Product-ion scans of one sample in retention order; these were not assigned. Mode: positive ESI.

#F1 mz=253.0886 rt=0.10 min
253.089 (11), 195.036 (100), 134.979 (5), 116.968 (63), 59.063 (37)

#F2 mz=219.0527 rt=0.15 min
159.023 (14), 158.987 (27), 98.970 (100), 54.985 (5)

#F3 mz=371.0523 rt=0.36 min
328.988 (19), 310.977 (5), 268.245 (16), 195.024 (100), 129.046 (4), 116.961 (49), 59.059 (17)

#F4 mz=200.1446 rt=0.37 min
200.145 (100), 182.134 (45), 158.995 (4), 142.104 (30), 140.103 (2), 140.085 (7), 140.000 (5), 126.075 (2), 114.069 (2), 98.976 (31), 98.098 (8), 79.051 (2), 71.952 (2)

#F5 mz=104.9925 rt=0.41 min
104.995 (100), 77.047 (8), 64.019 (27), 61.087 (4), 60.091 (3), 51.025 (4)

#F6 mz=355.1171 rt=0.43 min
355.119 (100), 338.107 (4), 338.086 (33), 337.099 (3), 323.097 (3), 309.004 (2), 294.988 (3), 294.938 (3), 294.928 (4), 273.160 (3), 273.100 (2), 267.000 (2), 254.084 (5), 247.094 (4), 201.086 (2), 191.044 (2), 191.010 (6), 160.909 (3), 143.077 (2), 136.937 (3), 103.073 (1)

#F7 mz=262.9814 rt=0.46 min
262.983 (100), 220.976 (13), 180.980 (16), 180.959 (5), 180.896 (11), 161.092 (4), 136.976 (14), 121.008 (6), 104.993 (68), 101.007 (13)

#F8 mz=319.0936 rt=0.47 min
319.092 (100), 259.066 (18), 236.943 (28), 215.090 (2), 215.071 (9), 203.102 (4), 169.068 (3), 138.931 (4), 59.060 (5)

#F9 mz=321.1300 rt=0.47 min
321.129 (100), 280.044 (9), 239.087 (3), 238.997 (25), 203.071 (7)

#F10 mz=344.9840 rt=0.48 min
344.984 (100), 328.077 (53), 267.114 (14), 263.026 (14), 262.979 (78), 257.034 (5), 242.002 (9), 136.978 (7), 136.939 (3), 104.993 (29)

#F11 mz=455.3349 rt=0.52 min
455.332 (21), 437.323 (12), 420.319 (12), 401.318 (12), 384.293 (8), 374.308 (12), 261.140 (6), 261.108 (100), 253.192 (6), 251.211 (9), 245.240 (6), 219.208 (9), 175.116 (8), 121.061 (9), 69.046 (61)

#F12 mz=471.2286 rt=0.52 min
471.228 (73), 429.179 (11), 429.159 (30), 411.157 (21), 390.992 (7), 371.167 (10), 371.152 (12), 351.179 (7), 327.132 (20), 325.121 (100), 311.141 (10), 310.132 (6), 299.146 (16), 299.138 (23), 297.121 (12), 282.105 (6), 249.184 (9), 59.063 (21)

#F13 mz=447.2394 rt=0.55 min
447.238 (100), 430.211 (2), 430.181 (2), 253.084 (2), 195.035 (4), 60.066 (6), 59.063 (31)

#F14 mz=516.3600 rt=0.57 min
499.345 (29), 498.199 (25), 481.345 (25), 463.329 (30), 456.181 (30), 445.334 (24), 432.965 (24), 429.167 (47), 417.220 (100), 417.190 (17), 410.182 (19), 410.167 (44), 402.948 (23), 313.246 (20), 299.140 (31), 295.221 (34), 195.143 (16), 130.159 (74), 129.100 (16), 119.085 (38), 102.091 (29), 100.114 (52)

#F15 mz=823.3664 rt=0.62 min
823.360 (22), 437.192 (100), 409.160 (30)

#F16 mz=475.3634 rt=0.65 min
475.362 (96), 416.214 (4), 376.258 (98), 100.114 (9), 60.067 (17), 59.063 (100)

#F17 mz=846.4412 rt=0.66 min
846.438 (16), 432.237 (42), 415.210 (100), 281.139 (8), 119.087 (12)

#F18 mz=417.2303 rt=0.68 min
136.085 (5), 135.081 (9), 121.093 (16), 120.090 (69), 119.087 (100)

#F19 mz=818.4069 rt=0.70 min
818.407 (17), 432.238 (42), 415.211 (100), 404.205 (17), 387.181 (27), 281.138 (7), 119.086 (10)

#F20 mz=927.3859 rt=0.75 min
867.393 (5), 867.352 (21), 513.178 (100), 453.158 (11), 437.194 (5)

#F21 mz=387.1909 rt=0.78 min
387.191 (91), 370.184 (20), 331.129 (100), 314.125 (14), 275.068 (10), 231.078 (5), 175.016 (36), 105.071 (9)

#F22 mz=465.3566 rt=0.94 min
465.351 (100), 447.345 (71), 447.299 (4), 429.333 (49), 419.357 (5), 411.322 (22), 405.349 (3), 405.335 (4), 405.226 (11), 401.340 (19), 393.309 (6), 387.327 (7), 383.333 (4), 361.239 (10), 331.262 (6), 317.243 (6), 315.230 (5), 291.230 (4), 265.218 (3), 195.039 (6), 123.120 (3), 59.063 (5)

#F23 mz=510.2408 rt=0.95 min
510.235 (15), 493.382 (5), 493.209 (100), 475.376 (15), 457.358 (5), 451.163 (95), 439.352 (4), 437.149 (4), 433.152 (16), 429.368 (5), 395.101 (39), 387.190 (14), 377.088 (16), 331.130 (25), 175.015 (4)

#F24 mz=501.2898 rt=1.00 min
501.293 (100), 484.362 (1), 484.332 (3), 483.389 (3), 483.354 (12), 466.356 (10), 465.358 (3), 441.136 (2), 420.346 (2), 419.200 (2), 398.128 (1), 384.337 (2), 382.262 (2), 380.954 (2), 376.914 (1), 343.229 (2), 337.201 (1), 314.992 (3), 280.238 (3), 277.222 (3), 195.040 (3), 59.064 (18)

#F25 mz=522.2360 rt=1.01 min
522.237 (20), 505.223 (17), 449.148 (100), 437.189 (5), 393.086 (37), 337.019 (13), 260.992 (8)

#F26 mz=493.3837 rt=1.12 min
476.299 (96), 475.387 (72), 475.369 (40), 475.344 (16), 475.332 (40), 475.288 (24), 457.371 (55), 439.360 (46), 433.253 (31), 429.365 (8), 389.227 (14), 379.283 (7), 364.183 (32), 364.169 (14), 343.265 (20), 308.112 (48), 251.037 (6), 217.016 (27), 195.033 (100), 116.973 (8), 97.078 (25), 59.064 (14)

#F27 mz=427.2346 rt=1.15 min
427.236 (100), 391.330 (3), 381.331 (5), 324.328 (3), 232.994 (1), 195.041 (4), 60.091 (3), 59.063 (32)

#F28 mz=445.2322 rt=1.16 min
445.234 (100), 428.310 (51), 427.305 (18), 392.326 (4), 385.227 (13), 341.013 (41), 316.186 (44), 315.174 (12), 257.980 (4), 165.093 (6), 59.064 (39)

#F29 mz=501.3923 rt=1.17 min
501.391 (100), 484.383 (20), 483.384 (2), 483.266 (7), 466.372 (5), 465.374 (7), 441.202 (2), 419.185 (34), 399.223 (5), 104.996 (2), 59.065 (3)

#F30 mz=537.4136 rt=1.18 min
520.413 (51), 520.229 (14), 519.401 (77), 504.110 (9), 502.399 (60), 501.382 (100), 483.378 (22), 477.319 (18), 477.276 (40), 466.402 (22), 466.378 (22), 393.303 (8), 389.280 (8), 377.295 (12), 294.246 (10), 291.157 (10), 282.054 (10), 279.240 (30), 277.206 (17), 205.158 (9), 157.122 (11), 55.059 (9)

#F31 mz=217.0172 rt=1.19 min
217.017 (100), 158.014 (16), 111.117 (2), 98.977 (19)

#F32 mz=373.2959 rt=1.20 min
373.291 (6), 356.120 (25), 355.304 (13), 355.284 (100), 313.221 (22), 299.262 (6), 281.245 (38), 263.231 (5), 132.092 (8), 109.101 (7), 107.968 (5), 59.062 (6)

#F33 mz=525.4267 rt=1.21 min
465.281 (72), 355.215 (13), 184.077 (27), 59.062 (100)

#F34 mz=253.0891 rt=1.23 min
253.088 (11), 195.036 (100), 134.978 (5), 116.968 (72), 59.063 (41)

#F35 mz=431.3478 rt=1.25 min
431.347 (100), 414.300 (10), 413.341 (5), 385.297 (3), 321.250 (2), 237.080 (19), 195.036 (16), 59.063 (54)

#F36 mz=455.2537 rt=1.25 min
455.253 (100), 419.350 (11), 401.333 (6), 395.355 (9), 263.122 (4), 59.063 (85)

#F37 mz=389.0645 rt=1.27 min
389.065 (7), 371.054 (21), 195.035 (100), 134.979 (5), 116.967 (26)

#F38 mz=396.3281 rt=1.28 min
379.302 (100), 379.206 (33), 354.909 (5), 343.265 (14), 333.276 (5), 261.155 (12), 249.079 (11), 239.154 (11), 239.145 (6), 149.024 (98), 133.086 (9), 119.069 (5), 101.059 (15), 89.062 (13), 71.087 (8), 57.073 (7)

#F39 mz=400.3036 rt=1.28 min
400.301 (59), 383.278 (97), 271.153 (100), 209.117 (5), 177.115 (5), 165.092 (12), 121.064 (12), 120.091 (8), 119.086 (6), 89.061 (6), 59.062 (4), 57.074 (5)

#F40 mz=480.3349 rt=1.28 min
480.331 (72), 478.800 (12), 471.828 (42), 471.811 (18), 463.346 (41), 463.328 (44), 463.240 (24), 445.334 (23), 427.314 (100), 421.177 (23), 420.977 (23), 408.741 (17), 371.093 (32), 363.336 (16), 297.077 (45), 281.065 (18), 281.039 (18), 273.234 (18), 243.143 (13), 223.061 (53), 195.034 (15), 177.112 (18)

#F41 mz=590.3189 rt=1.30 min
590.317 (100), 573.396 (28), 573.365 (9), 531.244 (59), 510.426 (5), 447.259 (14), 427.301 (5), 407.252 (8), 396.275 (9), 395.280 (3), 337.208 (4), 291.229 (20), 247.204 (11), 146.983 (6), 133.084 (7), 104.107 (8)

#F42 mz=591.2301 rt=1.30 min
591.222 (10), 574.421 (6), 574.391 (12), 533.353 (7), 533.337 (8), 532.251 (33), 531.342 (13), 531.307 (5), 531.226 (9), 397.293 (9), 195.036 (100), 116.967 (10), 104.107 (6), 59.064 (9)

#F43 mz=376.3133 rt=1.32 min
359.310 (34), 359.213 (17), 358.295 (100), 341.301 (39), 341.288 (17), 341.274 (33), 340.290 (58), 315.999 (83), 266.257 (22), 266.250 (5), 256.961 (95), 182.192 (38), 149.094 (11), 119.095 (7), 98.980 (12), 95.088 (26), 57.070 (6)

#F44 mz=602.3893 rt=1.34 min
602.392 (12), 544.337 (100), 184.073 (13)

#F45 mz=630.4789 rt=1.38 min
630.473 (100), 613.528 (3), 613.494 (3), 613.463 (5), 613.429 (4), 613.150 (3), 595.480 (1), 572.331 (21), 570.283 (10), 570.248 (4), 520.341 (2), 518.747 (3), 479.701 (2), 467.193 (2), 459.276 (16), 371.229 (2), 353.219 (3), 315.071 (2), 311.015 (2), 184.073 (6), 133.086 (4), 89.060 (2)

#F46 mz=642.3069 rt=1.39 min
642.304 (100), 598.279 (2), 582.287 (37), 544.331 (2), 526.259 (12), 523.214 (5), 479.186 (6), 463.196 (2), 343.192 (13), 104.109 (5)

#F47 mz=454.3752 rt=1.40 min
454.374 (100), 437.377 (5), 437.349 (34), 419.310 (10), 418.370 (5), 286.814 (4), 283.176 (71), 280.236 (4), 177.113 (16), 149.030 (3), 149.019 (7), 133.087 (17), 89.060 (9)

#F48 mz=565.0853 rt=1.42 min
371.054 (100), 329.009 (10), 310.990 (8), 295.008 (5), 195.036 (25), 116.969 (6)

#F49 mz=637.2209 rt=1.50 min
637.216 (100), 635.201 (2), 620.431 (5), 619.409 (1), 601.348 (1), 577.379 (7), 559.381 (1), 559.358 (1), 535.349 (2), 517.344 (2), 443.316 (2), 337.212 (1), 293.247 (1), 292.240 (1), 247.202 (1), 133.087 (1), 59.063 (12)

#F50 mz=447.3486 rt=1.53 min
447.350 (43), 429.345 (10), 411.317 (5), 391.098 (4), 387.323 (10), 387.249 (6), 387.120 (4), 371.041 (10), 335.178 (5), 327.222 (6), 327.188 (55), 285.173 (21), 268.174 (5), 267.164 (100), 259.011 (12), 253.090 (40), 195.035 (54), 147.116 (5), 116.970 (7), 59.062 (11)

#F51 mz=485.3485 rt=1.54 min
468.399 (19), 468.375 (51), 450.369 (32), 443.161 (14), 432.352 (87), 426.152 (18), 425.176 (9), 425.153 (100), 414.342 (31), 404.353 (52), 396.336 (9), 359.211 (14), 359.202 (27), 324.321 (8), 264.241 (11), 263.135 (29), 261.118 (12), 247.209 (10), 209.113 (11), 177.112 (7), 165.091 (13), 133.084 (8)

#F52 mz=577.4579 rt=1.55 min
577.455 (100), 560.423 (9), 559.463 (6), 559.392 (13), 559.361 (15), 517.347 (17), 517.300 (6), 517.177 (4), 514.345 (4), 480.397 (16), 460.260 (5), 460.235 (4), 456.217 (4), 447.287 (4), 431.331 (6), 431.316 (10), 415.329 (4), 353.210 (7), 279.124 (11), 195.033 (41), 133.091 (3), 59.062 (22)

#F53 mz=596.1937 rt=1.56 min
596.189 (30), 579.417 (5), 579.165 (100), 534.287 (9), 523.101 (36), 493.095 (4), 478.259 (5), 415.145 (9), 359.081 (9), 117.010 (5)

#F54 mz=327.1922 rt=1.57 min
327.188 (7), 285.172 (7), 267.163 (24), 235.144 (5), 215.021 (4), 207.101 (7), 119.086 (100), 103.040 (7)

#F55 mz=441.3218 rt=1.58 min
441.316 (100), 424.315 (7), 406.333 (35), 388.319 (6), 315.202 (4), 315.178 (53), 291.230 (17), 247.210 (5), 209.115 (5), 199.169 (6), 189.168 (6), 172.948 (3), 165.090 (12), 147.078 (4), 133.090 (18), 121.065 (9), 89.061 (6), 85.101 (3), 59.063 (41)

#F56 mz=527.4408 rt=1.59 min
527.438 (100), 491.311 (2), 328.194 (1), 327.206 (6), 133.088 (1), 59.063 (26)

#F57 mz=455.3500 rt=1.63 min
455.348 (100), 419.347 (5), 402.316 (2), 397.325 (1), 392.353 (1), 384.326 (4), 335.049 (2), 314.276 (22), 313.277 (8), 263.237 (2), 261.109 (3), 195.035 (2), 59.062 (31), 57.033 (1)

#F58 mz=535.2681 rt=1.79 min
535.269 (100), 518.404 (1), 518.386 (1), 517.380 (1), 500.392 (1), 479.256 (1), 477.210 (1), 476.227 (1), 475.209 (1), 435.174 (2), 414.955 (1), 339.260 (1), 256.958 (2), 255.154 (2), 229.005 (2), 195.037 (1), 184.074 (1), 183.042 (1), 104.108 (1), 59.063 (20)

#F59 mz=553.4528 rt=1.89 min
553.459 (100), 544.350 (3), 536.439 (4), 536.411 (6), 536.386 (5), 536.287 (2), 535.417 (2), 517.386 (9), 500.406 (5), 499.383 (2), 495.345 (6), 493.314 (3), 485.267 (5), 482.378 (1), 475.389 (7), 238.163 (2), 187.157 (2), 121.095 (1), 119.089 (5), 59.063 (36)

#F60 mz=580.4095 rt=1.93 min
580.405 (17), 522.355 (100), 504.355 (5), 184.073 (10)

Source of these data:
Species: Homo sapiens
Sample: clinical group: bipolar disorder (type I); material: fasted plasma; method: positive mode QTOF
Title: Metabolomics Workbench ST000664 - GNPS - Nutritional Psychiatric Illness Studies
